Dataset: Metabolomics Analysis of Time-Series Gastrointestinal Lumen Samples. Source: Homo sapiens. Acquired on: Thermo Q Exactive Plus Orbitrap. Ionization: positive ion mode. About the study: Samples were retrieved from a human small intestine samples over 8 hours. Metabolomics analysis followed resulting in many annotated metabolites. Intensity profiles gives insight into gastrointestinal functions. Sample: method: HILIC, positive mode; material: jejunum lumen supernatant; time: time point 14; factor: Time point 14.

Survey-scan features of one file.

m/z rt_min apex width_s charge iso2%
258.0958 7.98 3.0e5 3 - -
437.1641 7.99 1.2e6 3 1 -
134.1179 7.99 8.7e5 54 - -
311.1222 7.99 5.6e5 2 - -
285.0565 7.99 5.2e5 3 - -
474.1835 7.99 4.2e5 3 - -
212.1135 7.99 3.9e5 3 - -
102.1280 8.00 2.1e6 5 - -
511.1646 8.00 1.8e6 4 1 -
114.0917 8.00 1.4e6 11 - -
100.1123 8.00 8.1e5 1 - -
253.1191 8.00 4.0e5 2 - -
295.1297 8.00 3.2e5 3 - -
88.0759 8.00 2.5e6 2 - -
349.1114 8.00 1.4e6 3 1 -
223.1084 8.00 1.2e6 3 1 -
421.2127 8.00 3.7e5 3 - -
115.1233 8.01 2.1e6 3 1 -
143.1547 8.01 6.0e5 65 - -
144.1387 8.01 3.4e5 25 - -
287.1246 8.01 3.0e5 2 - -
219.1345 8.02 2.0e6 2 1 -
141.1390 8.02 1.7e6 33 1 -
184.1814 8.02 1.7e6 33 - -
100.1123 8.02 8.8e5 3 - -
190.1080 8.02 7.8e5 3 - -
220.0611 8.02 4.4e5 3 - -
289.1402 8.02 2.9e5 3 - -
443.1948 8.02 2.7e5 2 - -
145.1703 8.03 1.3e6 41 1 -
83.0606 8.03 6.7e5 25 - -
122.0967 8.03 6.7e5 8 - -
96.0810 8.03 5.1e5 39 - -
219.0247 8.03 3.7e5 2 - -
122.0815 8.03 2.5e5 4 - -
118.0654 8.04 2.3e6 11 - -
97.0763 8.04 2.7e5 14 - -
247.1297 8.04 2.5e5 3 - -
182.1658 8.04 1.9e6 20 1 -
114.0917 8.04 1.4e6 17 - -
261.1453 8.04 8.7e5 3 - -
74.0990 8.04 3.7e5 6 - -
157.1340 8.04 3.1e5 19 - -
211.2003 8.04 2.6e5 15 - -
88.0759 8.05 2.5e6 3 - -
294.1459 8.05 3.8e5 3 - -
244.0933 8.05 3.6e5 2 - -
197.0902 8.05 3.2e5 3 - -
373.2819 8.05 3.0e5 3 - -
429.2356 8.05 2.6e5 3 - -
322.2134 8.06 1.2e6 3 1 -
70.0654 8.07 2.2e6 5 - -
100.1123 8.07 8.8e5 19 - -
122.0967 8.07 6.6e5 2 - -
212.2127 8.07 2.4e5 18 - -
210.1972 8.07 1.7e6 17 - -
175.1083 8.07 1.1e6 5 - -
214.1449 8.07 4.9e5 2 - -
114.1110 8.07 4.1e5 22 - -
185.1654 8.08 4.0e5 24 - -
278.0645 8.08 2.9e5 2 - -
88.0759 8.09 2.4e6 3 - -
72.0810 8.09 1.9e6 14 - -
124.0397 8.09 1.5e6 3 1 -
226.1193 8.09 1.1e6 3 - -
245.0752 8.09 1.1e6 2 1 -
299.0680 8.09 5.7e5 3 1 -
463.1434 8.09 3.5e5 3 - -
115.1233 8.10 2.1e6 4 - -
322.1440 8.10 1.3e6 3 1 -
167.1548 8.10 1.1e6 82 - -
365.1064 8.10 8.4e5 5 1 -
437.1645 8.10 5.4e5 3 - -
283.1296 8.10 3.6e5 2 - -
351.1649 8.10 3.2e5 3 - -
344.1825 8.10 3.0e5 4 - -
75.0936 8.10 2.6e5 63 - -
176.0921 8.11 4.2e5 2 - -
260.1613 8.11 1.2e6 2 1 -
282.1432 8.11 3.6e5 3 - -
329.1828 8.11 2.6e5 4 - -
303.1672 8.12 2.4e6 2 1 -
280.0913 8.12 1.5e6 3 - -
276.1563 8.12 1.2e6 3 1 -
537.1931 8.12 5.7e5 2 - -
214.0348 8.12 5.4e5 5 - -
298.1382 8.12 4.7e5 3 - -
74.1087 8.12 3.6e5 1 - -
225.0874 8.12 3.3e5 3 - -
302.0732 8.12 2.6e5 2 - -
70.0654 8.13 1.4e6 4 - -
581.2073 8.13 6.1e5 3 1 -
228.0983 8.13 2.8e5 3 - -
325.1493 8.13 2.8e5 3 - -
357.2142 8.13 2.5e5 9 - -
266.1258 8.13 2.4e5 5 - -
115.1233 8.15 1.8e6 3 - -
146.0928 8.15 7.2e5 3 - -
214.1487 8.15 5.5e5 16 - -
168.0748 8.15 4.5e5 3 - -
129.0662 8.15 3.6e5 3 - -
128.0821 8.15 3.2e5 3 - -
84.0446 8.15 3.0e5 4 - -
88.0759 8.15 2.4e6 7 - -
265.1224 8.15 2.2e6 5 - -
219.1345 8.15 1.2e6 3 1 -
479.1383 8.15 1.1e6 2 1 -
320.1825 8.15 1.0e6 3 1 -
287.1043 8.15 6.3e5 4 1 -
290.1719 8.15 6.3e5 2 - -
279.1381 8.15 5.2e5 3 - -
303.1460 8.15 4.9e5 6 1 -
273.1453 8.15 4.8e5 2 - -
342.1647 8.15 2.6e5 3 - -
118.0654 8.16 2.1e6 4 - -
405.2355 8.16 4.8e5 3 - -
115.1233 8.17 1.6e6 5 - -
278.1605 8.17 4.1e5 3 - -
292.2028 8.18 1.8e6 4 1 -
176.0922 8.18 1.1e6 2 - -
289.1402 8.18 7.0e5 5 1 -
90.0551 8.18 4.4e5 1 - -
300.1450 8.18 4.3e5 3 - -
231.1343 8.18 2.4e5 3 - -
102.1280 8.19 2.0e6 5 1 -
154.0590 8.19 1.1e6 3 - -
269.1847 8.19 1.0e6 2 - -
133.0741 8.19 8.0e5 3 - -
157.0780 8.19 6.4e5 3 - -
214.1456 8.19 4.9e5 5 1 -
348.1775 8.19 4.0e5 3 - -
136.0485 8.19 3.9e5 3 - -
116.1073 8.20 1.9e6 36 - -
136.0930 8.20 5.0e5 3 - -
252.1450 8.20 4.1e5 5 - -
377.2154 8.20 4.0e5 2 - -
268.1275 8.21 1.1e6 3 1 -
465.2834 8.21 7.7e5 4 1 -
217.1300 8.21 5.6e5 3 - -
214.0351 8.21 5.6e5 4 - -
295.1297 8.21 5.3e5 2 - -
335.0957 8.21 2.9e5 4 - -
229.1188 8.21 2.6e5 4 - -
566.2857 8.21 2.6e5 2 2 -
278.1176 8.21 2.5e5 3 - -
260.1613 8.22 1.6e6 2 - -
146.0815 8.22 1.5e6 4 1 -
282.1431 8.22 8.4e5 2 - -
511.1647 8.22 8.2e5 4 1 -
361.2091 8.22 7.7e5 3 1 -
342.1567 8.22 4.8e5 3 1 -
511.2496 8.22 3.3e5 2 - -
399.2363 8.22 3.1e5 3 - -
680.3605 8.22 2.7e5 2 - -
320.1249 8.22 2.5e5 2 - -
283.1295 8.22 2.5e5 2 - -
616.3101 8.22 2.4e5 6 - -
205.1188 8.22 2.0e6 3 1 -
227.1009 8.22 1.1e6 2 1 -
187.1082 8.22 8.9e5 5 - -
383.1911 8.22 8.7e5 2 - -
359.2661 8.22 7.1e5 3 1 -
198.0879 8.22 6.5e5 3 - -
337.1115 8.22 5.4e5 4 - -
377.0853 8.22 4.1e5 4 1 -
424.2178 8.22 3.7e5 2 - -
270.1458 8.22 3.5e5 4 - -
138.0442 8.22 3.2e5 5 - -
638.2927 8.22 2.5e5 3 1 -
314.1718 8.22 2.4e5 5 - -
199.1083 8.23 6.5e5 3 - -
247.0933 8.23 5.3e5 2 - -
298.1382 8.23 3.2e5 3 - -
276.1563 8.23 2.9e5 4 - -
349.1114 8.24 3.7e5 3 - -
137.0380 8.24 2.4e5 5 - -
118.0865 8.25 2.1e6 3 - -
115.1233 8.25 1.6e6 7 - -
256.0821 8.25 2.5e5 4 - -
239.1029 8.26 2.9e5 5 - -
102.1280 8.26 1.9e6 7 - -
83.0606 8.26 7.6e5 15 - -
636.3007 8.26 4.0e5 3 1 -
474.1828 8.26 2.5e5 2 - -
247.1296 8.27 1.8e6 3 1 -
281.1140 8.28 6.8e5 3 - -
229.1188 8.28 5.1e5 3 - -
307.1008 8.29 2.2e6 3 1 -
244.0933 8.29 5.2e5 2 - -
423.1482 8.29 3.4e5 3 - -
122.0967 8.30 7.6e5 18 - -
330.1766 8.30 3.5e5 3 - -
320.1826 8.30 3.5e5 3 - -
118.0656 8.30 1.9e6 4 - -
426.1970 8.30 5.7e5 3 - -
381.1775 8.30 4.4e5 3 1 -
367.1987 8.30 4.3e5 7 1 -
223.0213 8.30 3.5e5 4 - -
263.0746 8.30 3.1e5 3 - -
404.2152 8.30 2.8e5 4 - -
